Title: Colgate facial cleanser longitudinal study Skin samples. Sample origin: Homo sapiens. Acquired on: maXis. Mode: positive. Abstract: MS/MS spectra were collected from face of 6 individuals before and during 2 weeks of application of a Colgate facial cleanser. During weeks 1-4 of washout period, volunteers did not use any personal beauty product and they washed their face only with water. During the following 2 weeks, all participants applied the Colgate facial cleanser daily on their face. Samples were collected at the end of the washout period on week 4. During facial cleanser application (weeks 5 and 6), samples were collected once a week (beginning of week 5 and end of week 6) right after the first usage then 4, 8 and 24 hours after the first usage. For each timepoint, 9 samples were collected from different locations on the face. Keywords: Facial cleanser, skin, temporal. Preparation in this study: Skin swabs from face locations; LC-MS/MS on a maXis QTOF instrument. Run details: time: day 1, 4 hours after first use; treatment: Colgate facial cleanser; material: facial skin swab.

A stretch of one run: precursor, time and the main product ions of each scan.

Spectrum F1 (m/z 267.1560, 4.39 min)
267.1526	100
265.2562	18
251.0826	12
250.1493	15
223.1145	10
191.1777	11
173.0746	25
169.0840	12
165.0865	20
161.0995	12
159.0712	23
139.1461	15

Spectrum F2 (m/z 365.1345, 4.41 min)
365.1306	100
363.1879	36
349.1944	32
334.1364	32
317.2052	36
256.1101	30
239.1600	36
215.1081	28
212.1392	38
187.1054	27
168.0729	28
167.0682	44
165.0432	36
123.0799	47

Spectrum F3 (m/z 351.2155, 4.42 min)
351.2103	100
349.1906	29
348.2201	12
335.1988	17
333.1309	13
307.1590	12
279.1069	13
233.1866	18
231.0502	13
213.1088	16
197.0260	13
191.1039	22
179.0683	11
149.0571	20

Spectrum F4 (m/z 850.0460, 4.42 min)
850.0422	25
809.0121	14
808.0070	100
803.4994	9
675.9863	20
655.9691	9
563.9623	16
543.9804	11
425.1799	9
411.9289	9
363.2371	10
235.0599	11
222.1047	11
195.1061	11

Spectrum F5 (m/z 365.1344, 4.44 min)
365.1377	100
363.2127	7
347.2556	8
325.0404	7
313.2127	6
307.1463	8
305.1281	6
293.2214	5
259.2079	8
251.1624	8
191.1729	6
191.0726	10
168.0783	11
141.0930	8

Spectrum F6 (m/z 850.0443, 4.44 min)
817.3065	14
810.0108	11
808.9952	15
808.0056	100
553.9896	11
451.9740	12
423.2640	11
291.1554	20
247.1189	13
235.0878	10
219.1351	11
208.0691	11
175.1094	12
151.0368	12

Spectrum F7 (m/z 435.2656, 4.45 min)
435.2715	100
433.2593	58
433.2056	24
371.0854	15
333.0474	21
317.2010	16
314.2138	14
256.2279	22
255.2304	33
251.1827	15
220.0470	16
213.1843	15
177.0866	17
121.1010	22

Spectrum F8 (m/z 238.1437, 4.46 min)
238.1475	100
231.1648	14
191.1407	14
178.1268	35
164.0871	19
163.0737	23
95.0509	31

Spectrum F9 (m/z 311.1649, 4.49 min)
309.1633	66
293.2147	60
293.1734	59
292.1861	41
275.1952	38
233.1435	52
232.1730	54
190.0135	51
176.1180	46
173.1320	39
165.1312	76
129.0924	100
125.0937	57
95.0868	52

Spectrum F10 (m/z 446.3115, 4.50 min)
429.2595	11
411.2932	10
343.1157	12
342.2512	12
331.1814	10
309.2107	17
295.1591	10
243.1617	11
238.0661	10
189.1090	14
175.1401	12
156.0769	100
111.0700	12
110.0717	12

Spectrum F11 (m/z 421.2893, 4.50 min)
421.2905	100
419.2757	26
419.2338	20
419.1920	13
415.2166	16
405.2776	15
403.2851	14
369.1579	15
348.2601	12
234.1203	16
231.1189	17
202.0243	12
195.1268	14
155.0838	13

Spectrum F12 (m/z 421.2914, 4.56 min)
421.2904	100
419.2983	11
419.2677	18
419.2311	10
403.2842	11
357.1201	9
337.0697	12
293.1648	8
285.1769	11
263.1359	10
203.1533	10
156.0801	9
149.0276	9
110.0710	16

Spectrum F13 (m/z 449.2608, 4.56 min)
449.2625	100
433.2635	14
431.2962	16
431.2674	14
430.2989	20
412.2349	12
395.1941	13
351.2057	10
252.9803	10
216.1168	10
193.1215	15
191.1093	19
158.1019	10
135.0794	11

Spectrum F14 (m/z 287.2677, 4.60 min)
287.2657	100
270.2148	5
227.2303	5
227.1042	3
226.2148	62
189.0567	8
170.1201	8
166.0990	8
113.0625	10
95.0839	6

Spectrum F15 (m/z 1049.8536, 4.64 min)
1049.8611	4
709.5806	8
708.5668	26
707.5644	72
366.2799	28
365.2763	100
343.2915	4
308.2802	3
307.2677	15
299.3038	4
262.2153	10
240.2313	12

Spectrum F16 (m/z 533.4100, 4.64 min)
533.4095	17
518.2997	14
484.3033	12
417.2866	11
411.2291	13
399.2458	34
382.2556	15
381.2518	47
357.2626	11
315.2058	14
308.1851	15
280.1568	17
241.2334	15
240.2322	100

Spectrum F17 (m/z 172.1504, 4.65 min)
170.1569	29
157.1446	18
156.1362	22
143.1287	40
142.1239	20
128.1059	100
122.0852	13
114.0921	31
113.1183	17

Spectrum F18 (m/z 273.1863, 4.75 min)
273.1877	100
271.2764	30
269.1731	16
240.2288	12
190.1657	10
133.1000	16
94.0723	19

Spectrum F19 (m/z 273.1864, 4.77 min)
273.1841	100
271.2860	13
256.1766	16
241.2407	9
211.1084	21
123.0814	20

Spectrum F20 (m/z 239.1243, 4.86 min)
239.1218	100
161.1316	12
123.1127	9
117.0907	10

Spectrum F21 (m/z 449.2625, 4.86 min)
449.2629	100
447.2795	18
447.2324	14
433.2631	31
431.2579	46
412.3090	17
345.1472	13
304.1590	12
263.0973	14
191.0995	12
189.1138	12
135.1097	15
121.0455	12
109.0709	13

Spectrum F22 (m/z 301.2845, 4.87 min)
301.2874	100
284.2555	8
281.1601	10
269.0751	7
267.1989	17
255.2475	13
241.2331	35
240.2349	52
223.1270	8
204.0627	15
197.2249	8
184.1803	13
154.1176	14

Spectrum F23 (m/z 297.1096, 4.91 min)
297.1098	100
295.2331	15
279.2278	31
279.1926	19
279.0678	15
278.1864	16
277.2046	22
261.2154	15
257.2437	20
239.2327	19
217.1882	15
177.1640	74
139.1093	36
107.0833	19

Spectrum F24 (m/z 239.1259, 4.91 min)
221.1482	56
179.0692	70
112.0852	100

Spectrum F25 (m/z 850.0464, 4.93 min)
850.0505	29
808.9969	14
808.0066	100
676.9833	4
675.9819	13
635.9659	4
563.9518	3
543.9796	5
368.9760	4
316.2826	4
297.1048	4
247.9360	6
228.9141	4
175.9851	5

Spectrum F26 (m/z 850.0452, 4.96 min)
850.0512	50
809.0078	17
808.0057	100
807.9347	6
696.0063	6
675.9756	7
655.9685	7
543.9574	10
523.9607	7
463.1229	6
319.9424	6
316.2831	9
299.9313	9
245.9416	9

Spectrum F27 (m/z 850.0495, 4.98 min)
850.0546	36
808.9969	11
807.9963	100
675.9807	21
655.9729	11
635.9650	15
574.3017	8
563.9658	13
533.2950	8
523.9642	10
319.9348	9
316.2899	9
228.9086	10
207.1028	8

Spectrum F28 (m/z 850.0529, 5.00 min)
850.0485	40
809.0043	25
808.0001	100
675.9722	18
547.2899	12
523.9474	12
463.1598	10
450.9934	11
339.1704	12
319.9290	11
282.0021	11
271.1274	12
247.9363	17
236.9616	10

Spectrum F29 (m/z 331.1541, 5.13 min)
329.2304	10
313.2801	9
312.2896	12
294.2806	34
292.2781	13
240.9900	10
216.1050	10
214.1822	11
201.0702	9
172.0194	11
166.9982	9
150.9866	9
148.9856	100
133.1026	16

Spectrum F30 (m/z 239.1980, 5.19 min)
239.1958	100
222.1491	7
180.1829	11
165.1243	15
164.0833	12
163.0705	14
160.1068	17
123.1162	21
95.0824	11
85.1008	20

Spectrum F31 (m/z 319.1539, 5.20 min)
317.3070	15
317.2075	5
301.2179	10
300.1966	12
269.2537	6
241.2139	22
240.2068	12
239.1964	100
151.0918	20
111.1142	13
97.0608	6

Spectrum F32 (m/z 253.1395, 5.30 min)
253.1372	100
237.1825	9
219.2071	10
107.0883	8
97.0672	11
93.0689	12

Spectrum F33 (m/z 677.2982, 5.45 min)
675.2806	10
365.1360	12
343.1636	3
338.1076	22
337.1049	100

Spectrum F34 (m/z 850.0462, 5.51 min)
850.0552	55
809.0073	15
808.0059	100
676.9752	4
675.9685	10
471.9749	7
451.9786	5
431.2612	5
403.9532	5
321.1468	5
299.9267	10
250.9140	5
246.9254	5
131.0918	5

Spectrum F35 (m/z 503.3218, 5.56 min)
503.3208	100
501.2939	15
486.3190	7
362.2748	9
361.2750	11
346.2015	8
289.2264	8
265.1335	7
251.1270	8
235.2132	8
221.1558	7
149.0573	8
123.0811	16
109.0990	9

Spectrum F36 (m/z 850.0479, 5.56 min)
850.0485	49
810.0106	9
808.9929	17
807.9985	100
675.9661	13
563.9848	11
534.2961	9
429.1972	17
371.2722	12
300.2938	14
255.1607	9
233.9832	9
177.0913	10
175.9876	11

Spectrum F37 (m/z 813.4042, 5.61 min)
735.4451	3
734.4574	7
733.4498	24
431.1881	5
430.1927	20
429.1884	100
345.1923	4
328.2533	8
327.2493	34
309.2349	3
305.2758	4
301.2887	5
300.2849	4
259.1685	3

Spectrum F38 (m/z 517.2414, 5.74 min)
517.2396	100
515.3766	1
515.3305	2
515.3010	3
438.3385	2
437.3424	10
398.2908	2
397.2927	8
363.0703	1
291.1547	1
277.1754	1
277.1366	2
214.1021	2
109.0657	1

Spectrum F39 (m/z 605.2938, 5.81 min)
605.2924	100
526.4047	1
526.3485	1
525.3952	8
525.3328	1
501.3365	1
486.3466	2
485.3419	8
371.2251	1
265.1013	1
239.0850	1
195.0607	1
177.1131	1
133.0836	1

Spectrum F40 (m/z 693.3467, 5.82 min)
693.3455	100
691.3997	1
614.4479	1
613.4530	3
593.4269	1
591.4039	2
574.4029	3
573.3952	12
529.3674	1
421.3294	1
399.1738	1
369.2625	1
349.2301	1
239.0840	1

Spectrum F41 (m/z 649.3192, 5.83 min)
649.3203	100
570.4249	3
569.4254	7
549.3884	1
547.3843	1
530.3717	4
529.3694	9
525.3369	1
485.3479	1
297.2384	1
283.1126	1
239.0835	2
177.1124	2
133.0820	1

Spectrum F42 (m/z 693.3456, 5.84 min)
693.3450	100
614.4550	2
613.4477	3
593.4117	1
592.4107	1
591.4059	1
589.3862	1
575.4047	1
574.3972	3
573.3972	12
309.1294	1
287.1371	1
239.0858	1
177.1096	1

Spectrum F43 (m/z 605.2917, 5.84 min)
605.2940	100
603.3788	3
526.3992	12
525.4003	38
525.3398	3
485.3393	8
371.2294	4
337.1039	3
243.2271	5
239.0827	3
177.1409	2
177.1100	4
133.0843	9
117.0929	3

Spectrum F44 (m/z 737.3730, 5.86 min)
737.3716	100
658.4856	4
657.4759	13
637.4305	3
636.4301	5
618.4328	3
617.4205	6
399.2685	2
381.1722	2
342.2686	2
296.2983	2
243.2296	3
177.1120	2
117.0902	2

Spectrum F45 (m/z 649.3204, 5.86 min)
649.3149	100
571.4332	26
570.4275	48
569.4332	86
381.1570	25
337.1089	41
298.2419	29
297.2491	33
255.2275	39
254.2418	22
251.1319	25
242.1629	20
221.1387	26
219.1300	21

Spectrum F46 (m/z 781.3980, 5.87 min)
781.4052	100
702.5021	6
701.5116	25
680.4698	7
662.4650	4
661.4512	11
543.3419	3
443.2071	18
399.1934	3
383.2870	4
337.9443	4
287.2605	4
243.2337	5
182.9666	3

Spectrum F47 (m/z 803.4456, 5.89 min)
801.4941	8
725.4949	28
724.4904	38
723.4813	100
615.4025	7
577.3545	6
502.3051	6
444.2041	5
353.1497	8
341.2623	17
304.2824	5
295.1789	7
270.0804	5
209.1564	7

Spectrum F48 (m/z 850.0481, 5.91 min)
850.0430	44
810.0132	5
809.0126	16
807.9990	100
768.5098	10
767.5181	18
676.9862	4
675.9845	12
655.9865	5
543.9601	5
411.9436	4
388.9861	4
359.9415	4
175.9884	5

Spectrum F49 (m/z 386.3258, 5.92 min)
386.3216	100
368.2294	5
328.2514	6
327.2570	7
288.1151	8
251.1311	9
249.1075	6
237.2293	8
177.0881	5
175.1281	6
133.0686	8
131.0718	7
105.0721	7
85.0258	7

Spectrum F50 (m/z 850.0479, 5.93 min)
850.0431	41
810.0062	4
809.0041	17
807.9955	100
768.5135	5
676.0168	4
675.9708	12
655.9799	4
583.9885	5
563.9770	5
543.9645	8
523.9411	4
451.9568	7
299.9243	4

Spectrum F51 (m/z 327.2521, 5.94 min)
310.3105	22
308.2219	31
291.2019	18
261.2238	19
217.1475	23
199.0523	20
185.0223	26
173.1128	26
157.0034	43
151.1154	30
137.0983	19
117.0537	100
95.0838	26
93.0726	21

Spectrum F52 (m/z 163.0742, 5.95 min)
163.0735	100
107.0803	4
105.0292	15

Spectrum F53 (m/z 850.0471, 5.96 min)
850.0529	35
809.0137	12
808.0031	100
695.9706	5
675.9818	16
655.9791	5
563.9678	5
543.9582	10
431.9366	7
411.9399	7
339.9367	5
299.9211	7
245.9352	5
175.9892	7

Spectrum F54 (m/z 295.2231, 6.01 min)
295.2200	100
293.2038	56
277.2172	53
262.2227	18
256.2259	20
255.2326	18
195.1353	15
175.1067	13
173.1305	20
163.1553	18
163.1143	13
155.1413	10
111.0783	15
107.0824	10

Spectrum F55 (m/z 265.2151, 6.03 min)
265.2118	100
249.1796	23
248.2035	18
247.2106	40
247.1703	41
230.1896	39
205.1858	31
191.0974	32
177.1679	20
161.1319	54
159.1113	45
157.1163	34
123.0756	44
113.1010	40

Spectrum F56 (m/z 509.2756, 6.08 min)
507.3656	3
431.3306	11
430.3223	26
429.3202	100
229.1507	3
175.1109	4

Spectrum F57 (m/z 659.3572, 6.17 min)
562.4033	5
561.3983	15
543.3818	7
367.1390	4
366.1396	23
365.1338	100
317.2082	5
243.1007	3

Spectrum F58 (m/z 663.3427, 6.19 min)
663.3340	100
661.4055	5
583.4271	5
563.4170	6
543.3758	15
366.1412	23
365.1384	58
323.1472	5
312.2596	7
311.2545	9
240.2311	5
239.0876	5
147.0812	7
133.0850	7

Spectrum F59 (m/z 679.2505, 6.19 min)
645.4880	7
436.2540	7
421.2633	6
408.2103	6
366.1308	19
365.1406	100
339.1910	8
339.1464	7
338.1002	9
337.1010	41
331.2067	6
249.1442	6
184.1202	8
89.0569	7

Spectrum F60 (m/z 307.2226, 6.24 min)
305.2969	53
305.2354	37
287.1145	52
277.2176	71
267.1285	90
263.1715	100
259.1921	59
235.1668	60
181.0507	53
169.0857	64
145.0922	25
124.1186	69
109.0956	82
95.0867	67

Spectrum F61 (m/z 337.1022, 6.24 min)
337.1007	100
335.3075	7
335.2175	9
335.1768	5
335.1246	24
320.2376	5
293.1920	8
277.0246	7
249.1026	7
225.0895	6
171.1102	8
168.1049	4
133.0742	6
125.1340	6

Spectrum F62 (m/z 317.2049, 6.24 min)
317.2061	100
315.2451	11
315.1982	7
301.2116	7
299.2565	11
299.1506	8
257.2100	7
197.1882	7
193.1519	15
191.1748	7
189.1275	7
149.0617	16
105.0324	9
91.0527	10

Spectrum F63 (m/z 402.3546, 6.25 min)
402.3530	100
400.3423	4
400.3084	3
284.2716	16
283.2597	78

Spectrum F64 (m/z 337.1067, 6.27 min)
335.2367	79
335.2047	31
335.1237	100
321.1632	39
311.1211	19
293.2447	52
263.2373	37
263.2166	25
249.1476	33
178.1576	33
173.1286	34
167.1026	44
163.0988	17
139.1140	41

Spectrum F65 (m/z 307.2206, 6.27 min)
307.2210	100
305.2141	8
291.2222	6
291.1337	7
277.2224	14
265.2148	6
263.1577	14
239.1685	8
218.1949	9
177.0889	7
175.1367	10
169.0784	3
157.1230	13
123.1062	8

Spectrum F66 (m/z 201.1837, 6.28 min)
201.1809	100
182.1591	2
181.1566	1
164.1605	2
164.1300	1
132.1106	2
131.1057	2
125.0908	2
117.0870	3
103.0726	4
97.9899	2
95.0829	6
89.0580	6
87.0412	2

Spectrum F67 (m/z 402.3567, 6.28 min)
402.3528	100
400.3372	34
285.2689	3
284.2637	18
283.2596	86

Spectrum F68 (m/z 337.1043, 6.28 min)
337.1005	100
335.2169	6
335.1210	36
332.1815	5
303.1871	5
300.2781	6
296.1912	6
279.1906	6
278.1831	4
272.1050	5
185.1328	6
164.9800	7
121.1006	5
117.0521	7

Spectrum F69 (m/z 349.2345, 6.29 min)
349.2315	100
347.2500	10
347.2066	17
242.1321	13
235.1987	6
228.2056	7
227.1922	13
211.0648	13
177.1108	13
147.1097	12
107.0861	11
96.0882	13

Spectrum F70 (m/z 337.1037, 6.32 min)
337.0994	100
335.2202	10
321.2534	7
293.2198	7
291.2203	12
264.2769	5
257.1418	6
255.0920	6
237.1676	6
231.1450	6
229.1999	8
227.0714	8
191.0943	5
147.0729	11

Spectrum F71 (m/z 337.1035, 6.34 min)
337.1022	100
320.2626	11
303.2245	12
291.1214	11
279.2320	10
273.1805	10
255.2350	10
243.2012	12
227.0854	18
181.1555	11
181.0738	10
153.0907	10
135.0829	14
121.1004	12

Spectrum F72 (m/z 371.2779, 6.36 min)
371.2822	100
354.2786	7
341.2243	8
337.2448	6
312.2475	6
285.0133	7
283.2675	6
279.2199	6
268.2583	14
263.9398	6
241.2157	9
169.1024	9
106.0878	12
89.0701	10

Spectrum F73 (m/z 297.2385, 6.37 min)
297.2425	100
280.2328	32
279.2301	79
277.2144	19
197.1869	12
169.1162	17
163.1473	18
127.1134	21
123.1157	27
113.0902	18
111.1136	11
111.0832	12
107.0863	21
89.0555	12

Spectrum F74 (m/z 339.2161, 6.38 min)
337.3467	17
337.2378	100
337.0994	31
293.2247	16
292.1824	13
279.2361	14
216.1741	14
197.2265	15
173.1263	13
155.1761	12
155.1020	15
149.0958	17
113.1308	14
85.1030	39

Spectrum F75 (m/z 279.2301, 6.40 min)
279.2260	100
263.1226	19
261.2115	19
231.1739	16
224.1581	16
168.1094	20
150.0113	16
149.1043	18
135.1046	19
129.0677	20
122.0999	17
109.0936	17
95.0817	45
93.0687	53

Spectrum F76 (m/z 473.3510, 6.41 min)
471.3822	94
471.3526	30
470.3781	35
465.3000	27
458.2628	31
377.3351	100
331.1933	46
225.1794	35
176.1487	28
161.1323	29
121.0993	32
105.0676	36
93.0680	27
84.0868	36

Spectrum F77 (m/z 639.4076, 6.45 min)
639.4056	100
624.4317	5
338.2393	10
337.2313	43
337.1052	14
325.2308	12
323.2438	4
302.2165	4
297.2482	4
283.1302	5
172.0574	7
133.0829	6
111.0752	4
91.0644	4

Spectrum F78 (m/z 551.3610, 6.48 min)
551.3563	100
549.3599	5
379.2567	3
329.1974	3
291.1911	5
284.2405	4
277.1788	3
274.1330	3
265.1032	3
250.1508	4
190.1345	4
107.0508	5
97.0970	4
97.0671	4

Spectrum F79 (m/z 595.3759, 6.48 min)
595.3777	100
593.3691	6
593.3317	7
453.3210	6
435.3391	7
363.2503	6
331.1641	5
325.2289	10
297.2448	7
284.2639	6
248.1723	5
223.1794	7
187.0696	6
123.1067	6

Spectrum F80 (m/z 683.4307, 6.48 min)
683.4291	97
681.4414	21
495.3284	13
474.3745	13
383.2778	12
383.1740	100
347.1693	17
240.2393	19
178.1125	12
177.1135	16
176.1009	16
133.0878	27
109.0640	18
107.0644	13

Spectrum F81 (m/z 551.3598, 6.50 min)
515.2325	65
491.2944	73
467.0371	75
371.2498	70
336.2935	91
325.1217	85
249.1343	100
249.0897	89
186.0727	58
181.0789	78
180.0626	72
149.1000	70
99.1078	60
75.0424	77

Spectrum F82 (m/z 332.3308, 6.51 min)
332.3339	100
293.2014	1
241.2671	2
240.2959	5
240.2689	16
229.1872	1
223.2096	1
207.1028	1
179.1414	1
177.1214	1
149.0596	3
109.1000	1
92.0603	2
91.0526	4

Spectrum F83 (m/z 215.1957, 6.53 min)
213.1938	100
199.1834	45
195.1846	41
179.1770	39
178.1648	72
145.1344	40
136.1306	43
123.1218	54
117.0869	63
111.0477	41
103.0721	48
101.0588	52
97.1087	86
81.0646	47

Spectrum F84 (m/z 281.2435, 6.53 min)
265.2565	100
263.2398	64
247.2453	91
245.2345	51
223.2409	33
207.1750	34
177.1774	37
171.1396	57
168.1494	29
165.1273	36
157.1211	50
143.1068	39
111.1143	53
97.0993	45

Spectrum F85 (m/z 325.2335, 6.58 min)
325.2310	100
323.2361	5
323.1822	4
309.2310	4
306.2458	13
305.2458	6
287.2284	4
199.1645	5
174.1376	4
165.1310	4
163.1585	5
120.0882	5
99.0790	9
93.0642	4

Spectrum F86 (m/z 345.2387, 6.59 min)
345.2385	100
343.2749	5
327.2260	3
301.2209	4
287.1860	4
283.2304	3
240.2303	10
185.1126	4
163.1154	4
163.0736	9
137.1381	3
118.0633	7
117.0530	5
95.0816	4

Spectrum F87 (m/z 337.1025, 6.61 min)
337.1006	100
335.2709	11
335.1829	11
319.2229	7
293.2003	7
263.2044	7
241.1482	6
184.0671	5
182.1078	6
177.0651	11
159.1156	6
141.1599	5
125.0957	9
93.0607	9

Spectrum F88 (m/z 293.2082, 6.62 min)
291.2276	100
276.1501	49
275.2325	46
259.2042	43
249.1842	36
233.1860	52
221.1578	41
175.1467	53
137.1314	32
113.0587	47
109.0964	44
93.0702	62

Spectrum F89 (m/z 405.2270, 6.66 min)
405.2313	12
327.2825	7
326.2699	17
325.2709	100
239.1460	3
221.1377	3
177.1104	8
169.1920	7
163.0676	5
133.0855	4
107.0835	4
99.0454	3

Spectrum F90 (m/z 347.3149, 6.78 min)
347.3201	100
331.2676	26
329.2751	43
311.2585	42
307.1507	23
301.2632	32
296.2905	22
237.2182	65
153.1579	22
151.0944	100
133.0818	60
109.0899	21
97.0966	22
89.0524	32

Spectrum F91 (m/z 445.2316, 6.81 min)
445.2360	100
443.3360	17
390.1678	2
389.1616	6
364.3428	4
347.3199	7
345.1778	3
333.1098	5
315.1022	8
289.1180	2
259.0365	6
191.1483	2
179.0696	4
133.0885	2
